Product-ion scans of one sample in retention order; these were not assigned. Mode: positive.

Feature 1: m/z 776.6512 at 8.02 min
mz  RelativeIntensity
184.0722  8
301.1400  19
413.2664  56
579.5258  2
643.5284  100
653.5775  7
653.6351  2
691.1694  2
691.4207  10
691.5239  1
691.5500  1
691.5989  2
716.4675  1
776.6495  34

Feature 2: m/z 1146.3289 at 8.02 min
mz  RelativeIntensity
184.0729  2
297.0811  1
299.0615  2
301.1405  2
355.0697  10
359.0281  2
371.1021  13
413.2662  8
429.0880  9
445.1200  9
503.1087  4
519.1376  2
577.1254  1
579.5359  1
643.5282  18
653.5813  1
691.4171  2
776.6500  13
889.2479  1
1095.2509  1
1111.2938  10
1146.3291  100

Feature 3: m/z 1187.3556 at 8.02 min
mz  RelativeIntensity
59.0618  3
285.0091  1
299.0611  3
355.0704  13
359.0261  4
371.1005  14
373.0833  1
413.2661  2
429.0882  12
445.1184  12
503.1096  5
519.1405  2
643.5243  8
776.6496  6
1111.2822  15
1146.3308  100
1147.3234  4
1187.3561  71

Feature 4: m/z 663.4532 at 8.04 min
mz  RelativeIntensity
204.1867  1
264.2726  1
269.2275  1
287.2412  2
288.2348  1
341.3053  7
342.3095  7
439.2048  3
495.2673  6
551.3248  7
601.5196  1
603.5343  100
607.3944  10
618.6127  2
628.5394  12
636.6392  6
646.5490  8
659.5002  64
659.5848  2
663.4521  32

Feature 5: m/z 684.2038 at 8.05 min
mz  RelativeIntensity
225.0428  2
239.0928  4
285.0133  2
295.1000  1
299.0616  3
341.0167  2
355.0687  11
359.0274  16
418.9970  1
429.0881  26
495.2643  2
551.3271  2
603.5361  14
607.3931  3
628.5406  2
646.5456  1
659.5007  9
663.4521  8
663.5738  2
679.4898  1
679.5965  36
684.2023  100

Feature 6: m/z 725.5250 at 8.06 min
mz  RelativeIntensity
225.0415  2
239.0943  5
285.0067  2
299.0628  3
355.0696  10
359.0292  18
373.0836  1
418.9901  2
429.0891  25
447.1034  1
495.2669  1
603.5383  5
607.3939  1
628.5361  1
643.5308  15
646.5376  2
659.5082  2
663.4612  2
679.5978  14
684.2032  100
684.5474  9

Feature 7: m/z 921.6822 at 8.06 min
mz  RelativeIntensity
301.1400  8
355.0710  3
359.0270  5
429.0869  8
603.5569  1
642.5903  1
643.5253  100
659.4950  2
663.4474  1
679.6032  7
679.6685  1
684.2030  46
684.5355  2
684.5825  1
725.2314  1
725.5444  15
725.6084  3
839.6820  7
921.6895  34

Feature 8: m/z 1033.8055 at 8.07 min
mz  RelativeIntensity
301.1426  5
359.0276  1
413.2668  15
429.0908  2
642.5847  3
643.5286  100
679.6100  2
684.2044  17
725.5425  6
780.6073  1
838.6932  1
839.6813  7
921.6931  26
922.0083  14
1033.8104  22

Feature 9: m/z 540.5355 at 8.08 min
mz  RelativeIntensity
149.0282  2
219.0628  2
256.2609  8
279.0930  7
284.3011  2
301.1403  100
311.2879  7
311.3008  3
337.2163  3
337.2863  3
349.2359  2
366.2159  2
366.2645  29
366.3181  3
523.4048  2
538.7999  2
538.8207  1
540.5345  51

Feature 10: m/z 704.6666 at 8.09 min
mz  RelativeIntensity
59.0615  7
262.2538  26
264.2683  16
301.1435  9
339.2842  5
366.2645  5
379.2872  4
381.2989  5
540.5342  25
603.5412  10
603.5943  14
610.5904  15
621.5500  4
628.6063  100
646.5416  6
646.6100  22
678.4573  4
678.4969  4
678.5500  6
678.5807  8
678.6489  9
704.6770  20

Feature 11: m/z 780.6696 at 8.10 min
mz  RelativeIntensity
184.0741  5
250.2503  4
262.2516  11
264.2708  17
280.2693  4
540.5410  16
600.6110  5
603.5322  6
603.5697  9
621.5373  5
621.6146  4
628.6053  61
646.5302  6
646.6050  10
646.6313  6
678.4987  5
678.5718  12
678.6481  7
704.5671  4
704.6693  18
745.6420  4
780.6625  100

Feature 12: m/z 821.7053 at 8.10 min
mz  RelativeIntensity
124.9999  3
184.0730  100
264.2695  1
614.6227  2
638.6443  1
762.6367  4
797.6924  10
815.7045  60
821.7073  33

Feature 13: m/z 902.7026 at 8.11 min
mz  RelativeIntensity
184.0728  24
762.6318  3
815.7004  17
821.7041  15
843.6117  2
844.6736  1
852.6860  90
902.7001  100

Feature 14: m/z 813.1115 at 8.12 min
mz  RelativeIntensity
184.0724  47
185.0766  1
264.2666  6
265.2549  1
291.2667  2
337.2737  15
339.2900  16
347.2975  1
365.3039  15
367.3197  15
440.1969  1
496.2741  2
552.3279  5
608.3967  4
616.6175  2
628.6090  5
629.5488  100
646.6132  13
647.5575  19
664.4578  14
664.5885  42
811.1050  2

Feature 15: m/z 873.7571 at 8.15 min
mz  RelativeIntensity
184.0733  19
815.7025  100
837.6843  2
841.7170  3
855.7024  38
873.7555  20

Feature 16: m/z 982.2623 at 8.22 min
mz  RelativeIntensity
184.0731  8
223.0633  1
285.0085  1
297.0848  2
299.0616  4
355.0702  13
359.0288  3
371.1016  20
373.0809  1
429.0880  8
445.1197  13
503.1090  2
519.1415  3
878.7029  81
900.6870  3
982.2609  100

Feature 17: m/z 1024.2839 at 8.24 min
mz  RelativeIntensity
59.0625  4
299.0623  2
355.0698  7
359.0284  2
371.1017  9
429.0918  4
445.1213  7
519.1405  2
633.5121  1
634.5186  2
878.7011  6
900.6874  3
964.6491  2
982.2590  92
982.5739  1
982.7164  11
1007.7884  1
1024.2887  100

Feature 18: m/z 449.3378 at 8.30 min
mz  RelativeIntensity
59.0631  63
189.0169  2
300.1884  1
301.1405  67
396.2688  2
413.2656  100
449.3363  25

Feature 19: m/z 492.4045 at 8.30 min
mz  RelativeIntensity
102.1278  33
189.0128  2
301.1403  56
307.1071  1
363.1721  1
396.2667  1
413.2635  100
413.3152  2
449.3379  30
449.3739  2
475.2924  3
492.4099  2

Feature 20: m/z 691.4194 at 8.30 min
mz  RelativeIntensity
301.1409  43
313.2740  1
327.2538  2
355.2862  16
383.3134  9
411.3456  6
413.2652  100
439.3804  2
449.3385  14
467.4065  2
475.2986  1
492.2929  1
492.4023  5
495.4344  3
523.4762  9
551.4999  2
593.5447  4
628.4371  1
628.4869  2
628.5530  30
628.6173  2
656.5506  1

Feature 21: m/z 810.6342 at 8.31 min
mz  RelativeIntensity
184.0728  17
301.1404  40
337.2746  5
355.2880  8
383.3168  6
411.3457  4
413.2657  100
439.3910  1
449.3372  7
474.3760  4
492.3982  2
495.4437  2
523.4717  5
593.5524  3
628.5562  22
656.5714  2
669.6151  5
691.4186  19
691.4698  1
691.5476  23
691.6461  4

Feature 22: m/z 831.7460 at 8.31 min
mz  RelativeIntensity
184.0728  35
185.0742  2
669.6624  1
810.6057  2
811.7097  2
829.7160  100

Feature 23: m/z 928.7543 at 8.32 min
mz  RelativeIntensity
184.0730  12
575.5110  1
611.4709  1
613.4796  2
668.6354  4
792.6275  7
834.6840  33
851.6962  37
869.7144  2
870.6913  1
875.7047  1
893.7437  2
904.7191  100
928.7557  27

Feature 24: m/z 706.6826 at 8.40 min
mz  RelativeIntensity
59.0626  17
253.2518  1
264.2690  1
381.3047  1
383.3152  1
407.2559  1
463.3800  1
491.4106  1
519.4415  1
551.3231  1
579.5344  50
604.5948  1
607.3865  2
630.6189  3
631.6259  1
663.4559  5
670.6129  24
680.4787  1
680.5829  5
680.6645  21
694.5383  10
706.6826  100

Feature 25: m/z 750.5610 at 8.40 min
mz  RelativeIntensity
88.1113  5
102.1285  1
264.2673  1
381.3019  1
383.3123  1
579.5283  31
605.6140  2
607.3954  1
630.6177  4
631.6100  1
663.4614  2
670.6113  14
680.5637  2
680.5919  2
680.6685  12
694.5378  5
706.5686  3
706.6144  4
706.6813  100
750.5565  34

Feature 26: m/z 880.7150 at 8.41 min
mz  RelativeIntensity
184.0730  23
579.5364  6
602.5837  1
630.6246  1
663.4511  1
670.6099  4
680.5883  1
680.6681  3
694.5407  2
706.5748  1
706.6789  32
750.5518  16
750.7462  2
870.6963  83
880.7139  100

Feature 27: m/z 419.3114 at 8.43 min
mz  RelativeIntensity
57.0710  3
59.0631  3
71.0879  4
127.1485  1
143.1566  9
149.0225  26
159.0742  2
187.0900  2
187.1035  2
217.1387  3
219.0500  4
279.0899  11
293.1744  4
313.1382  5
321.1997  2
365.0991  2
366.1652  4
366.1746  2
366.2040  2
366.2239  6
366.2631  100
366.3731  5

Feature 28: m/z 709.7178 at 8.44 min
mz  RelativeIntensity
88.1124  12
369.3516  1
381.3055  1
382.3049  2
383.3177  4
384.3190  4
407.3146  3
408.3194  4
496.2707  2
548.4762  1
552.3415  1
575.4964  2
576.5092  6
604.6035  3
608.3922  3
622.6342  2
644.6006  10
645.5544  100
664.4588  7
681.5908  24
681.6643  29
709.7175  26

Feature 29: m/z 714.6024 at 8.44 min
mz  RelativeIntensity
369.3503  27
382.3035  2
383.3152  4
384.3165  3
407.3162  3
408.3203  5
576.4979  3
576.5172  4
604.6055  10
608.4106  2
622.6160  4
644.5919  12
645.5412  100
645.5994  31
664.4556  9
681.5860  29
681.6481  7
681.6807  22
709.5540  4
709.6044  2
709.7169  47
714.6051  24

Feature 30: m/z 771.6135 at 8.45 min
mz  RelativeIntensity
367.3378  2
369.3535  33
383.3167  2
384.3171  3
385.3522  2
408.3174  4
576.4973  5
604.5750  2
604.6060  5
644.5980  10
645.5441  100
664.4590  7
670.6027  2
679.5665  2
679.5957  6
681.4764  3
681.5896  16
681.6719  21
709.5549  4
709.7134  41
714.5391  4
714.5984  29

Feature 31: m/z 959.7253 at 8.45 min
mz  RelativeIntensity
369.3519  24
576.5091  4
604.6028  11
622.6027  3
644.5863  5
645.5499  67
664.4538  7
670.6192  3
679.5743  3
681.5947  19
681.6666  12
709.5404  3
709.5740  4
709.7214  30
709.7613  3
714.6062  26
771.5992  23
771.6451  7
771.6782  3
771.7285  5
924.7125  4
959.7253  100

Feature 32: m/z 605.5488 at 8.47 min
mz  RelativeIntensity
236.2360  3
237.2385  2
252.2690  1
264.2683  9
265.2598  2
279.1126  1
282.2803  1
294.2823  1
301.1409  6
369.3512  7
413.2672  25
516.5130  3
534.5269  16
575.5848  1
587.5916  2
605.5516  100

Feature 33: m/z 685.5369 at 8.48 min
mz  RelativeIntensity
236.2365  1
265.2511  1
339.2886  15
341.3079  2
367.3233  15
369.3507  12
495.2647  3
551.3304  4
587.5935  2
605.5531  14
605.6026  25
607.4013  6
623.6143  5
631.5677  100
648.6295  3
649.5433  1
649.5701  3
649.6001  1
663.4567  11
663.5753  11
666.6111  30
685.5424  48

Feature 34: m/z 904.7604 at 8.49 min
mz  RelativeIntensity
184.0719  7
277.2176  1
335.2219  5
369.3515  3
370.3586  3
489.3573  1
575.5042  8
577.5252  1
587.4648  1
589.4687  2
589.4941  3
605.6094  1
613.4832  9
631.5682  7
666.6080  2
685.4409  1
685.5411  7
703.5649  100
739.6368  71
745.5958  7
851.6945  2
869.7328  15

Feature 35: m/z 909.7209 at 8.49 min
mz  RelativeIntensity
184.0721  4
277.2178  1
335.2166  1
370.3518  1
489.3564  1
575.5050  7
577.5178  1
587.4695  2
589.4878  4
613.4838  8
615.5002  1
631.5819  2
685.5470  2
703.5646  37
739.6336  26
745.6035  5
851.7266  2
869.7258  10
874.7050  2
904.7445  64
906.8156  1
909.7178  100

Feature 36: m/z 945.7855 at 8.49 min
mz  RelativeIntensity
59.0628  1
184.0737  1
575.4999  2
613.4791  2
703.5590  19
739.6352  8
745.5914  2
851.7095  1
851.7411  1
869.7188  5
874.7084  2
904.7327  34
909.7227  100
945.7874  25

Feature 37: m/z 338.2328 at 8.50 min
mz  RelativeIntensity
59.0626  100
59.0878  1
60.0648  11
60.0830  24
87.0481  2
88.1110  2
97.1024  1
101.0577  7
101.0630  2
113.0715  1
127.0723  1
129.0520  2
131.0709  2
133.0989  4
247.2441  2
293.1970  5
338.2307  9

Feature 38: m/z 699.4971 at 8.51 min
mz  RelativeIntensity
135.1150  2
147.1155  3
161.1326  3
175.1461  2
203.1803  2
243.2115  3
277.2157  3
287.2720  2
295.2262  8
296.2319  3
369.3520  100
370.3539  34
579.5378  4
601.5167  4
606.6177  8
663.5710  8
664.5671  3
664.5900  3
671.5517  5
671.6151  98
680.6047  2
699.4966  29

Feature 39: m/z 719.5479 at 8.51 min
mz  RelativeIntensity
88.1117  7
147.1165  2
161.1325  3
243.2147  3
277.2133  2
287.2762  3
295.2304  6
331.1869  3
369.3528  76
370.3545  61
579.5339  7
601.5162  12
606.6143  4
606.6447  3
663.5744  5
664.5720  10
671.6115  100
680.6050  4
698.6147  43
699.5032  45
699.6128  61
719.5507  29

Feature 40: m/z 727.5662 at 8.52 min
mz  RelativeIntensity
295.2295  2
359.2209  6
369.3513  35
370.3553  23
579.5381  6
601.5144  7
606.6060  2
606.6336  3
607.4862  3
663.5793  4
664.5685  4
671.5520  3
671.6152  52
698.6143  19
699.5008  26
699.5588  4
699.6143  28
719.5498  41
719.6434  2
719.6937  3
719.7424  10
727.5590  100

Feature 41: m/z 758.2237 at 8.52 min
mz  RelativeIntensity
184.0715  6
225.0424  1
239.0941  2
281.0491  3
299.0607  13
341.0199  1
355.0699  5
359.0294  5
359.2194  2
369.3526  3
370.3556  2
415.0339  4
429.0868  8
503.1074  12
671.6104  8
698.6112  3
699.4991  4
699.6140  5
719.5496  4
719.7347  1
727.5643  23
758.2215  100

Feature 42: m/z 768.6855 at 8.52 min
mz  RelativeIntensity
88.1132  2
184.0734  5
239.0943  2
299.0634  10
355.0712  3
359.0295  7
415.0428  5
429.0815  2
429.0996  3
503.1061  7
627.5299  2
671.6165  5
699.4715  1
699.5906  2
719.5945  1
727.5624  11
758.2229  100
758.5729  21
763.6284  19
764.2010  2
764.2338  2
768.6875  6

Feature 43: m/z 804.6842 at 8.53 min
mz  RelativeIntensity
184.0727  15
282.2791  2
299.0602  6
310.3052  3
355.0696  3
359.0269  6
361.2758  3
413.2650  9
414.2663  9
429.0950  8
503.1042  9
627.5316  3
727.5650  11
758.2200  100
758.5767  25
763.6132  22
764.1703  3
768.5256  3
768.5922  13
768.6670  9
768.6998  4
804.6813  50

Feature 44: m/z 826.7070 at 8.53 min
mz  RelativeIntensity
184.0721  19
264.2690  13
413.2658  17
414.2705  16
429.0905  5
503.1057  8
628.6392  7
646.6529  27
664.6656  8
727.5697  7
758.2188  100
758.5727  20
763.5806  8
763.6284  16
768.5905  14
768.6751  9
768.7235  4
804.5559  32
804.6113  5
804.6913  76
808.6965  62
826.6981  68

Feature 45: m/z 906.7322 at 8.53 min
mz  RelativeIntensity
184.0723  13
264.2691  4
413.2722  2
414.2693  2
503.1142  1
628.6100  5
628.6462  1
646.6476  9
664.6538  2
727.5560  1
758.2148  17
758.5677  4
763.6408  2
768.5441  1
768.5947  2
768.6741  1
804.5556  8
804.6840  12
808.7012  22
826.7000  17
871.7333  2
906.7322  100

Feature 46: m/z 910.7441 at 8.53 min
mz  RelativeIntensity
184.0725  9
414.2686  1
589.4797  1
595.4716  4
597.4877  3
599.5098  2
628.6073  7
646.6537  4
758.2216  9
758.5688  2
763.6137  2
768.6962  1
804.5508  3
804.6843  8
808.7060  11
826.7026  10
853.7205  1
857.6891  1
871.7305  2
875.7150  38
906.6503  2
906.7320  100

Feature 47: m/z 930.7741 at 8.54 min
mz  RelativeIntensity
184.0735  3
577.5187  1
595.4710  5
597.4870  4
599.5042  2
601.5171  3
613.4777  5
615.4968  5
628.5928  1
758.2102  2
758.2431  1
771.6114  4
804.6859  4
808.6993  6
826.6970  4
871.7397  1
875.7097  43
877.7333  2
895.7418  10
906.7308  57
910.7250  100
930.7667  48

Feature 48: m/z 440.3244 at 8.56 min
mz  RelativeIntensity
87.0456  10
101.0579  6
115.0767  6
149.0226  95
149.0945  6
163.1098  15
165.0898  40
167.0402  6
177.0876  6
191.1050  6
198.9829  6
205.1264  7
279.1565  31
351.2503  6
391.2847  100
396.2188  6
396.2558  28
429.2153  4
429.2401  35
429.3199  7
429.3719  95
440.3240  17

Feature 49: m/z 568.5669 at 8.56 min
mz  RelativeIntensity
149.0210  11
165.0908  6
177.0887  2
191.1055  2
198.9896  2
231.1672  2
279.1534  4
283.2723  4
284.2943  6
311.2901  6
312.3303  6
391.2821  19
391.3128  2
396.2596  9
429.2200  4
429.2438  7
429.3749  32
440.2845  14
440.3274  5
440.3419  4
440.4067  2
568.5599  100

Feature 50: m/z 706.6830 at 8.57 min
mz  RelativeIntensity
59.0616  3
333.2822  1
339.2914  1
385.3468  1
407.3146  2
409.3311  2
411.3448  1
573.4859  1
601.5079  1
606.6168  9
624.6323  10
633.5803  7
635.5928  2
650.6480  7
652.6496  2
668.5773  1
668.6514  15
670.6129  100
671.5613  2
689.5712  2
706.6818  17

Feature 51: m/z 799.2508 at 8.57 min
mz  RelativeIntensity
333.2833  2
385.3449  2
391.2840  2
407.3159  3
409.3266  4
411.3477  4
433.3280  2
547.4713  2
573.4799  2
601.5264  4
606.6197  8
624.6389  8
633.5887  5
650.6439  7
668.5972  2
668.6583  11
670.6127  100
671.5609  2
689.5869  2
706.5997  30
706.6797  22
799.2576  4

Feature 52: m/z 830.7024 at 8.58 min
mz  RelativeIntensity
184.0724  24
369.3539  3
407.3172  2
409.3318  3
411.3542  2
433.3267  2
601.5215  3
606.6134  7
624.5995  2
624.6305  5
633.5856  5
650.6417  5
668.6491  13
670.6114  96
671.5594  4
689.5691  2
706.6011  25
706.6826  22
799.2442  8
799.2899  2
799.6671  17
830.7001  100

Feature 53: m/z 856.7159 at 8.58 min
mz  RelativeIntensity
184.0720  31
369.3468  1
599.5016  1
601.5182  2
606.6291  2
624.6334  3
633.5869  3
650.6383  2
652.6339  1
668.6640  4
670.6116  37
706.6034  10
706.6736  8
791.5611  1
799.2456  3
799.6667  7
813.6528  1
830.5720  4
830.7031  77
838.7101  5
839.6712  1
856.7175  100

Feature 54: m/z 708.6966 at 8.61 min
mz  RelativeIntensity
59.0627  2
264.2684  2
278.2800  1
440.3728  1
626.6124  1
644.6299  17
656.5865  2
658.6083  68
662.5427  34
662.6255  2
662.6611  2
672.4014  2
672.5539  3
672.6319  46
684.6282  100

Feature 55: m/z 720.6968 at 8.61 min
mz  RelativeIntensity
59.0629  4
264.2634  2
369.3537  3
386.3392  2
579.5392  6
593.5620  2
643.6259  2
644.6335  16
644.6617  2
658.6128  54
662.5424  35
662.6392  3
662.6716  2
672.5522  4
672.6291  49
684.5493  2
684.6219  100
708.4341  2
708.5165  2
708.6019  8
708.6895  10
720.6899  17

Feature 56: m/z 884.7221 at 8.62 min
mz  RelativeIntensity
184.0720  33
369.3548  1
579.5421  2
644.6231  3
644.6555  1
658.6111  13
662.5421  11
672.6321  12
684.6293  21
708.6214  2
708.6898  1
720.5013  2
720.5505  4
720.6321  1
720.6946  4
720.7170  2
826.6802  1
826.7021  2
843.6079  3
843.7323  100
849.6940  14
884.7194  46

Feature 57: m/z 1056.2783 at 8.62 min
mz  RelativeIntensity
184.0737  8
299.0627  3
355.0704  10
359.0297  2
371.1008  17
429.0889  6
445.1192  11
503.1065  1
519.1428  1
547.4731  2
573.4880  2
658.6108  8
662.5441  6
672.6245  6
684.6278  14
708.6909  1
720.5588  4
720.7054  3
843.7327  60
849.6992  14
884.7306  45
1056.2786  100

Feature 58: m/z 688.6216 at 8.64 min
mz  RelativeIntensity
264.2672  5
339.2914  1
369.3557  2
413.2683  19
439.3699  1
461.3617  3
618.6146  1
630.6200  4
631.5630  7
648.6346  17
648.6919  1
661.5362  100
661.6201  7
661.6550  2
666.4642  1
666.5236  1
666.5843  1
666.6157  2
666.6378  3
666.6703  1
670.6576  1
688.6197  20

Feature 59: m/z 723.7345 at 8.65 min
mz  RelativeIntensity
88.1127  16
264.2677  2
301.2180  1
369.3531  14
370.3572  19
407.2541  2
413.2687  3
461.3564  1
579.5353  100
618.6208  7
631.5651  2
636.6328  3
648.6386  4
661.5384  20
688.5566  2
688.5931  3
688.6232  5
690.6368  27
694.5490  19
694.6820  88
706.4957  1
723.7332  46

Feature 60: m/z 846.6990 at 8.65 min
mz  RelativeIntensity
184.0738  6
243.2116  3
369.3519  22
370.3560  31
579.5330  100
618.6213  10
631.5753  3
636.6360  4
648.6396  5
661.5340  21
688.5770  7
688.6138  8
690.6298  29
694.5328  15
694.5759  7
694.6776  99
706.5125  3
723.5211  11
723.5865  6
723.6199  13
723.7369  68
846.7003  25

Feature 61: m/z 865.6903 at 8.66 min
mz  RelativeIntensity
184.0720  3
369.3502  6
370.3580  7
579.5390  21
618.6194  4
636.6354  2
637.4787  1
661.5405  4
688.5767  1
688.6133  2
688.6438  1
690.6387  7
694.5447  4
694.6810  22
706.5078  1
723.5226  5
723.6061  3
723.7368  19
806.6147  1
846.5727  1
846.7032  18
865.6926  100

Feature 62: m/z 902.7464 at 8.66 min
mz  RelativeIntensity
293.2094  4
369.3490  1
370.3554  2
575.5027  13
579.5365  9
603.4635  2
605.4775  14
629.4774  21
631.4885  1
661.5384  2
690.6376  3
694.5486  2
694.6861  10
723.5066  1
723.7316  9
806.6443  2
843.6278  2
846.7059  7
865.5662  1
865.6922  100
867.7056  2
885.7189  6

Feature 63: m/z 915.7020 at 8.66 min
mz  RelativeIntensity
293.2109  7
370.3554  2
575.5054  20
579.5375  7
603.4619  4
605.4694  27
629.4752  38
631.4952  3
690.6384  2
694.5506  2
694.6856  6
723.7369  7
843.6248  8
846.7003  7
865.6901  79
867.7068  4
880.7380  2
885.7261  6
902.6611  7
902.7358  100
912.7786  2
915.7051  94

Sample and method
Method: QTOF positive mode
Run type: pooled QC
Data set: Metabolomics Workbench ST000681 - GNPS - Retinal tissue knockout to study efflux of cholesterol (AGCA1/G1 double KO - TY and LysM cre)
